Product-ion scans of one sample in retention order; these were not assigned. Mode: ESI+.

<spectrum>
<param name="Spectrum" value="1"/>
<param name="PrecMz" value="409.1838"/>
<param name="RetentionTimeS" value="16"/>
<MZ>409.1880 233.0243 377.8025 353.7954 255.0069 384.0999 175.0277 128.0663 177.0047 178.0578 289.0648 341.0703 323.1096 152.0532 166.0869 259.0374 283.8868 341.4069 353.0597 182.8282 365.1063 384.2539 363.1306 145.0252 200.0431 231.0872 156.9566 325.0172 199.0331 321.1161 345.0116 245.0446 321.0537</MZ>
<relInt>100 10 9 8 7 7 7 6 6 6 6 6 6 5 5 5 5 5 5 5 5 5 5 4 4 4 4 4 4 4 3 3 3</relInt>
</spectrum>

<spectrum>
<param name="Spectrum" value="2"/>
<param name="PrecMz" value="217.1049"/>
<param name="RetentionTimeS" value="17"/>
<MZ>217.1062 84.9596 145.0493 193.0526 175.0482 92.8992 87.9607 126.9894 151.0290 158.9954 165.0390 128.0695 133.9261</MZ>
<relInt>100 18 17 15 13 12 11 11 11 10 10 9 5</relInt>
</spectrum>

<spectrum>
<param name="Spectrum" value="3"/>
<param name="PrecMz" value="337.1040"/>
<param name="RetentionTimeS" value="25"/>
<MZ>337.1025 159.0258 300.8950 318.9191 247.9989 291.9483 210.9455 217.0101 298.0067 335.2602 154.9352 229.0387 250.9458 294.7993 305.0223 314.8778 330.9917 232.9589 235.0379 297.8759 331.2198 156.9881 253.9447 335.2066 285.1390</MZ>
<relInt>100 14 14 13 12 10 9 9 9 8 8 8 8 8 8 8 8 7 7 7 7 6 5 5 5</relInt>
</spectrum>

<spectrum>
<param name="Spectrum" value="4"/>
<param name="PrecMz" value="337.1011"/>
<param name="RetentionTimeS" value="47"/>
<MZ>337.1057 221.0507 317.0421 294.9070 222.9816 254.8371 307.9234 264.9775 194.8353 297.0088 291.1333</MZ>
<relInt>100 14 14 9 9 9 9 8 7 6 5</relInt>
</spectrum>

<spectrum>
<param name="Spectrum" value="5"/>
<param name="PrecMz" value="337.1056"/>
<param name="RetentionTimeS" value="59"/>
<MZ>337.1029 84.9635 170.9864 268.8313 230.9626 226.8383 244.9324 105.0317 267.9861 290.9016 322.0786 311.9029 265.9773 309.1337 317.9580 285.2559 333.7303 266.9469 269.9031 279.9121</MZ>
<relInt>100 21 18 15 13 12 12 11 11 11 11 10 9 9 9 9 9 8 8 7</relInt>
</spectrum>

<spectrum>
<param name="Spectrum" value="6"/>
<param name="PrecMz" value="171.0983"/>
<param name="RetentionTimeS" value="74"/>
<MZ>171.0970 109.0984 148.9805 84.9601 128.9548 149.0024</MZ>
<relInt>100 13 11 11 7 5</relInt>
</spectrum>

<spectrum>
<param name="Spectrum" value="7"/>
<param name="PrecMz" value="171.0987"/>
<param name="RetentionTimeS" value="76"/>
<MZ>171.1001 160.0604 131.9306 148.0163 134.9454 130.0064</MZ>
<relInt>100 6 5 5 5 4</relInt>
</spectrum>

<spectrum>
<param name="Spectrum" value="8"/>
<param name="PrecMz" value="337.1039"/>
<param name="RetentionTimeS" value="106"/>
<MZ>337.1066 335.1717 214.9786 176.0203 249.1214 305.8268 256.0053 248.8251 252.9530 271.0215 205.0065 264.9521 172.0314 102.0904 279.1408 193.0043 278.1496 307.1350 160.9962 263.0555 310.0606 202.9522 239.8358 240.0740 239.7500</MZ>
<relInt>100 18 16 15 15 15 13 13 13 13 12 12 11 10 10 10 10 10 9 9 8 6 6 6 5</relInt>
</spectrum>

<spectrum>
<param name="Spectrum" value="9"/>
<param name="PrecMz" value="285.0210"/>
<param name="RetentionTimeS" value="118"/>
<MZ>156.0140 285.0227 108.0427 235.0561 92.0468 158.0187 157.0111 224.9482 145.1795 246.9206 208.0608 244.0403 110.0525 256.9815 268.9888 179.8782</MZ>
<relInt>100 61 24 14 12 12 11 9 9 9 7 7 7 6 6 5</relInt>
</spectrum>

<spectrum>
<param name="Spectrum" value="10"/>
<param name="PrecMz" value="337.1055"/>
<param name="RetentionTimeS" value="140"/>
<MZ>337.1031 184.1160 109.0985 225.0159 287.9467 166.1087 233.0234 218.1285 291.0235 315.0813 335.2353 262.9741 266.9999 285.1356 319.1049 327.0963 256.0861 246.1260 308.9845 325.0524 213.0728 231.0111 274.0006 223.0464 249.1000 264.9014 287.0557 138.9222 179.0020 118.9233 239.8212 318.0611 156.9696 328.8284</MZ>
<relInt>100 17 13 13 13 12 12 11 11 11 11 10 10 10 10 10 10 9 9 9 9 9 9 8 8 8 8 8 8 8 7 7 7 7</relInt>
</spectrum>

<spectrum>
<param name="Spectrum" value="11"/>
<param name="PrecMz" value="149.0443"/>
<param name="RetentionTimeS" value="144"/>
<MZ>149.0456 133.0127 124.9931 128.0542 75.0231</MZ>
<relInt>100 25 12 10 9</relInt>
</spectrum>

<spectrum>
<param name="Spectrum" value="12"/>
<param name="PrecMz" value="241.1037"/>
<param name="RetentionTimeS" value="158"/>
<MZ>241.1045 230.9361 105.0673 109.0616 193.1402 217.0999 138.0253 175.0263 116.9860 215.9927 193.8386 195.1799 207.1018 237.0136 160.0033 181.0067 235.9651 131.9740 170.0867 222.0004 147.0403 185.9742 218.9142 133.9662 149.0956 177.9531 215.0589 200.9803</MZ>
<relInt>100 14 13 13 11 11 10 10 10 10 9 9 9 9 8 8 8 8 8 7 7 7 7 6 6 6 6 5</relInt>
</spectrum>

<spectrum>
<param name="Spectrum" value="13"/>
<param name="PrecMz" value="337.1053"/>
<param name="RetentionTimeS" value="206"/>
<MZ>337.1049 245.0736 266.9928 233.0327 312.9526 123.1257 307.8919 115.9598 214.0203 283.9677 160.9827 243.1479 277.9453 299.9583 194.9980 274.0156 293.1742 256.9229 311.1891 314.2030 220.9314 231.9967 313.9651 234.9243 181.9910 289.1211 312.9947 202.1146 253.0055 214.8770 316.0281</MZ>
<relInt>100 11 11 11 9 9 9 8 8 8 8 8 8 8 7 6 6 6 6 6 6 6 6 6 5 5 5 4 4 4 3</relInt>
</spectrum>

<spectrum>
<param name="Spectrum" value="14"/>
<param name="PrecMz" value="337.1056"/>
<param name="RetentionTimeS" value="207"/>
<MZ>337.1098 247.0787 288.0949 324.2262 192.9555 175.0150 182.0113 294.9296 150.0643 236.1052 327.0385 140.9957 201.9714 90.9761 215.0527 243.1121 264.9174 277.0783 280.9033 287.1491 165.1034 245.8940 186.9971 100.9881 206.1423 239.9360 252.0245 194.9730 205.0147 212.8727 271.0435 233.1329 266.9265 212.9971 296.8948 307.8810</MZ>
<relInt>100 17 13 12 11 10 10 9 9 9 9 8 8 8 8 8 8 8 8 8 7 7 7 7 7 7 7 6 6 6 6 6 6 6 6 6</relInt>
</spectrum>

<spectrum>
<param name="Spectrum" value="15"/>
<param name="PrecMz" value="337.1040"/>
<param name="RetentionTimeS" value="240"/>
<MZ>337.1031 288.1036 304.9653 279.2311 297.9777 331.9062 79.0546 149.1292 197.0190 235.0925 250.9370 265.9232 284.1592 287.0665 288.1592 333.0464 263.0407 297.0981 298.9088 335.1266 184.9831 261.9862 289.9559 323.1472 145.0093 268.9597 276.9901 287.8398 305.9934 298.1105</MZ>
<relInt>100 11 11 8 8 8 7 7 7 7 7 7 7 7 7 6 6 6 6 6 6 6 6 5 5 5 5 5 5 5</relInt>
</spectrum>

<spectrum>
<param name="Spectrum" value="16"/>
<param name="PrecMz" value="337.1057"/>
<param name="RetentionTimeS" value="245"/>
<MZ>337.1066 326.7188 322.0705 202.9871 218.9949 143.0900 329.3833 238.8888 316.9425 309.1316 167.0439 193.0099 171.0550 334.1832 219.0301 226.1082 237.9226 217.0465 222.9357 186.8841 244.9518 307.9317</MZ>
<relInt>100 11 9 9 9 8 8 8 7 7 7 6 6 6 5 5 5 4 4 4 4 4</relInt>
</spectrum>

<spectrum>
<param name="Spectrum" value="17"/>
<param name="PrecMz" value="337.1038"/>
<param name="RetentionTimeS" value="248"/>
<MZ>337.1071 202.1048 286.0715 266.9849 209.9728 219.1257 283.0099 325.8363 189.0464 246.0677 246.1387 332.2195 220.9328 253.8949 258.8786 139.1130 78.0406 123.1268 252.9249 115.9567 212.9453 333.1953 333.8510 279.1550 299.0820 324.9205 269.1201 270.8244 282.9199</MZ>
<relInt>100 16 15 14 13 12 12 10 10 10 10 10 9 9 9 9 8 8 8 7 7 7 7 7 7 7 6 6 5</relInt>
</spectrum>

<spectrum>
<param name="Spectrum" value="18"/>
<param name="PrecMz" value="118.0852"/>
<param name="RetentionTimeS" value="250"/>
<MZ>118.0860 112.9557</MZ>
<relInt>100 10</relInt>
</spectrum>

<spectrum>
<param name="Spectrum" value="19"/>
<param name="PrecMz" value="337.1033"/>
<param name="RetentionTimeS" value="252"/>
<MZ>337.1037 215.1468 307.8373 258.9464 282.9045 137.0350 287.9085 195.0786 322.8077 329.9920 145.0499 248.8903 152.1158 285.2769 207.9802 293.8579 256.9126 293.2900 313.1984 205.1386 233.9949 152.9503</MZ>
<relInt>100 11 11 11 11 10 10 10 9 9 7 7 7 7 6 6 5 5 5 5 4 4</relInt>
</spectrum>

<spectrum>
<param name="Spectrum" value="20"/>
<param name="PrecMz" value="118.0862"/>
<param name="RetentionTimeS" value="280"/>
<MZ>118.0868 118.0694 116.9871</MZ>
<relInt>100 25 9</relInt>
</spectrum>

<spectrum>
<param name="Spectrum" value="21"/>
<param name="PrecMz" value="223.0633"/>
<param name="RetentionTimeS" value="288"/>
<MZ>207.0323 223.0608 209.0113 191.0019 210.0095 180.9819 193.0057 133.0101 201.0444 180.9411 200.9721 191.9955 151.0182 208.9764 211.0167 202.1469 85.9374 200.9324 194.9926 150.9349 189.0217 210.0336 198.9429 179.0207 208.0314 210.1493 192.9771 209.2252 196.9767 216.8508</MZ>
<relInt>100 94 61 27 21 14 13 6 6 6 5 5 5 4 4 4 4 4 4 4 4 4 3 3 3 3 3 3 2 2</relInt>
</spectrum>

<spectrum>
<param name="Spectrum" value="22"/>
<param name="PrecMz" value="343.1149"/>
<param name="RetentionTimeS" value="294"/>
<MZ>343.1176 313.0713 312.0623 284.0082 262.9705 281.0137 133.0840 159.1438 241.1038 123.1135 267.0425 261.8357 271.9669 314.0952 283.0659 288.9091 181.0005 217.9971 246.0867 81.0730 240.9388 326.0577 332.2880 144.9817 233.0478 280.9652 314.8626 316.0947 332.8411 210.9912 215.0257 265.1581 272.0256 283.0986 287.1404 341.1505</MZ>
<relInt>100 18 11 7 6 6 5 5 5 5 5 5 4 4 4 4 4 4 4 4 4 4 4 4 4 4 4 4 4 3 3 3 3 3 3 3</relInt>
</spectrum>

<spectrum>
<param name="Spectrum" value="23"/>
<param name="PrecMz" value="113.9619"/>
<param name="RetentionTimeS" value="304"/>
<MZ>113.9630 108.9596 107.0197 90.9441 100.9545</MZ>
<relInt>100 18 15 9 8</relInt>
</spectrum>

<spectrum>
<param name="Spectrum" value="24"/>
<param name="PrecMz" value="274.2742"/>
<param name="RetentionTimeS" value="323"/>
<MZ>269.9712 229.0481 106.0881 256.2673 256.2384 221.1933</MZ>
<relInt>100 71 69 54 49 31</relInt>
</spectrum>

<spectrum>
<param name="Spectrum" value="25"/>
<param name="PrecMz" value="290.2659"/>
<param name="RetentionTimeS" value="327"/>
<MZ>290.2653 242.2464 145.0578 123.1215 189.0448 184.1017 126.0557 264.9552 245.0854 261.1393 195.9399 268.0340 286.9332</MZ>
<relInt>100 24 16 14 13 12 12 9 8 8 7 6 5</relInt>
</spectrum>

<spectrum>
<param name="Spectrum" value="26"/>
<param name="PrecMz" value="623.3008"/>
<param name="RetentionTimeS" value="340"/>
<MZ>323.1466 324.1513 592.1885 529.0400 331.9099 512.1893 346.0563 200.0288 203.0530 523.9875 292.9171 508.1482 262.8957 463.9072 367.8125 368.9707 467.1729 331.8477 325.2729 352.0245 539.7427 568.4990 577.7894 323.3470 606.0821 325.1479 447.8744</MZ>
<relInt>100 19 7 6 6 5 5 5 4 4 4 4 4 4 4 4 4 3 3 3 3 3 3 3 3 3 2</relInt>
</spectrum>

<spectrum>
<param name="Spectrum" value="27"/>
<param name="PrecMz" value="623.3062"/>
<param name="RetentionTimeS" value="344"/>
<MZ>323.1469 324.1578 480.1946 375.0168 440.3115 428.8328 444.4486 616.3428 357.8380 393.0917 265.9450 185.9458 352.9232 448.3467 493.9957 506.8904 325.1526 435.9711 603.0539 460.0474 621.3035 296.9804 353.9565 505.5313 540.4432 320.7767 620.1118</MZ>
<relInt>100 50 12 10 9 9 9 9 8 8 7 7 7 7 7 7 7 7 7 6 6 6 5 4 4 4 4</relInt>
</spectrum>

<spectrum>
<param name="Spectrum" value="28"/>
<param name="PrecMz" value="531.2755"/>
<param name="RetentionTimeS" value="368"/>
<MZ>119.0851 531.2738 133.0641 120.0875 263.1307 119.0608 185.1032 460.1472 261.1162 117.0663 203.0109 307.1200 309.0309 202.0011 136.0817 111.0425 184.0129 91.0581 115.0533 199.1096 302.1303 324.1479 300.1113 416.2136 85.0300 398.1940 135.0804 277.1044 95.0631 98.9739 99.0392 209.0898 211.1119 327.0804 349.0731 133.1021</MZ>
<relInt>100 28 27 18 18 12 11 9 8 8 8 8 8 8 8 7 7 6 6 6 6 6 5 5 5 5 5 5 5 5 5 5 5 5 5 4</relInt>
</spectrum>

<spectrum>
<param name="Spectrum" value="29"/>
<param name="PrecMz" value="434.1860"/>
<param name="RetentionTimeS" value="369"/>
<MZ>119.0856 135.0808 415.2158 300.1132 281.1370 434.1877 367.1450 120.0862 99.0439 367.6567 416.2134 153.0278 233.0738 129.0554 127.0414 91.0568 107.0831 143.0009 263.1268 133.0440 303.1353 236.0908 85.0242 158.9963 242.0654 205.0437 170.9920 211.2659 147.0571 368.1584 111.0389 115.0563 118.9307 203.0302 337.9807 83.0485</MZ>
<relInt>100 35 22 17 15 14 14 13 8 7 7 7 7 6 5 5 5 4 4 4 4 3 3 3 3 3 3 3 3 3 3 3 2 2 2 2</relInt>
</spectrum>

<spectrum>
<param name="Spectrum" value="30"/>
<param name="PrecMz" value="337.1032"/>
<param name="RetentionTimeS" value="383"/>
<MZ>337.1008 130.1079 133.0641 277.1417 331.2089 193.0009 227.0074 315.0272 139.0075 329.9297 335.1749 312.9975 186.9989 231.9776 270.8917 302.3011 305.0644 218.8696 278.7386 296.8145 279.0610 335.2157 133.0443 329.0909 274.8929 169.9897</MZ>
<relInt>100 17 14 13 13 13 13 13 12 12 12 11 9 9 9 8 8 8 8 8 7 7 6 6 6 6</relInt>
</spectrum>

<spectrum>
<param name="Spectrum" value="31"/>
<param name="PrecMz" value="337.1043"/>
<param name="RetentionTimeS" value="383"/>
<MZ>337.1052 304.8943 277.1457 74.9306 247.9396 251.7562 303.0244 84.9672 219.0557 235.0980 333.2084 199.0373 226.0914 255.9404 335.2545 243.9030 177.0848 320.1721 126.0267 334.9009 281.9116</MZ>
<relInt>100 14 14 13 13 13 13 12 11 10 9 9 9 9 9 8 8 7 7 7 5</relInt>
</spectrum>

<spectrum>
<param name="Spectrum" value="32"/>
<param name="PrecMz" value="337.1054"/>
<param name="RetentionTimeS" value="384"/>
<MZ>337.1047 259.2754 311.8831 197.0250 299.1263 210.9592 222.8991 270.9786 193.0939 203.0054 326.0385 236.9226 171.1132 246.9417 139.0014 302.0148 326.9813 105.0694 123.0295 291.9433 145.1064 239.0687 254.9497 277.1008 115.9977 257.9393 228.9168 335.2177 146.9971 267.0471 184.9415 274.8740 296.8634 334.3065</MZ>
<relInt>100 10 10 9 8 7 7 7 7 7 7 6 6 6 6 6 6 5 5 5 5 5 5 5 5 5 5 5 4 4 4 4 4 3</relInt>
</spectrum>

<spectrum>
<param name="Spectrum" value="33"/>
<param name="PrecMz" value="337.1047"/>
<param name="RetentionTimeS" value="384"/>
<MZ>337.1042 133.0654 302.3291 258.1702 295.1678 321.9289 332.9825 149.0593 226.0518 171.1166 195.0370 236.8756 237.0962 203.0364 224.9076 238.8883 131.0858 253.9606 295.9899 309.1642 125.1255 329.1967 243.0449 299.0318 141.0972 322.9232 323.8325 313.0461 308.8990 315.8357 105.0645</MZ>
<relInt>100 11 11 9 8 8 8 8 7 7 7 7 7 7 6 6 5 5 5 5 5 5 5 5 4 4 4 4 3 3 3</relInt>
</spectrum>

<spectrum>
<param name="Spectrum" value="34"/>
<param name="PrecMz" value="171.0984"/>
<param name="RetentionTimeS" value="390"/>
<MZ>171.0978 99.0086 149.9396 140.9538 109.0978 121.0008</MZ>
<relInt>100 11 10 7 6 5</relInt>
</spectrum>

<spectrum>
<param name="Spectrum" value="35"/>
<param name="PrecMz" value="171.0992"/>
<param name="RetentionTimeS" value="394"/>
<MZ>171.0995 153.0012 147.0392 149.9607 111.0799 89.9055</MZ>
<relInt>100 12 8 7 6 5</relInt>
</spectrum>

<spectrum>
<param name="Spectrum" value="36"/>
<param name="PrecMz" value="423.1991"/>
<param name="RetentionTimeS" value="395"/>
<MZ>423.2008 169.0174 313.1316 354.7928 288.9680 356.3921 119.0888 323.0299 226.0811 242.9629 258.9969 277.0657 345.9451 361.1364 337.1319 160.9995 242.0757 387.0459 421.1338 343.6779</MZ>
<relInt>100 11 10 9 8 8 7 7 6 6 6 6 6 6 6 5 5 5 5 5</relInt>
</spectrum>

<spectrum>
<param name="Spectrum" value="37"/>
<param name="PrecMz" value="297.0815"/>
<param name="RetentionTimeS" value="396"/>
<MZ>281.0528 266.9963 283.0374 284.0320 209.0141 265.0214 174.9018 267.0313 164.8693 251.9971 198.9892 140.9915 207.0254 212.8627 225.0426 286.0377 267.9970 275.9568 174.0439 224.0253 266.9459 282.0392</MZ>
<relInt>100 64 54 25 18 17 17 17 14 14 13 12 12 12 12 11 10 10 9 9 9 9</relInt>
</spectrum>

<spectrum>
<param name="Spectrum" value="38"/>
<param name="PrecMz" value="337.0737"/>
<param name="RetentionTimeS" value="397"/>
<MZ>337.0756 269.9653 248.9724 276.0170 260.9344 90.9477 118.9435 279.0156 299.0888 317.0276</MZ>
<relInt>100 10 8 7 7 6 6 6 5 5</relInt>
</spectrum>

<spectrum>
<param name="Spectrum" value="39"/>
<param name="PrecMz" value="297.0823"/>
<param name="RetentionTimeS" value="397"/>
<MZ>281.0518 283.0281 267.0003 266.0242 249.9877 226.0511 253.9837 268.0044 238.9632 265.0217 285.0300 204.9376 284.0307 227.0201 228.9930 282.0452 209.0106 205.0073 210.0087</MZ>
<relInt>100 58 56 30 28 26 24 21 20 20 18 14 14 11 11 11 10 10 8</relInt>
</spectrum>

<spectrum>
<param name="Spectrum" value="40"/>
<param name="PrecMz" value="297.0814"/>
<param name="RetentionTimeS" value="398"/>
<MZ>266.9980 283.0280 281.0506 143.9949 264.0536 283.0820 284.1228 233.0338 225.0450 190.9978 208.0291 229.0004 282.0522 248.9997 214.9156 244.9614 91.0564 192.9990 266.0194 266.0493 207.0319 226.0455 265.0107</MZ>
<relInt>100 72 50 49 45 40 40 35 32 31 29 29 27 26 24 24 23 23 23 23 22 22 15</relInt>
</spectrum>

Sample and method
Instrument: maXis 4G
Run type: blank
Study: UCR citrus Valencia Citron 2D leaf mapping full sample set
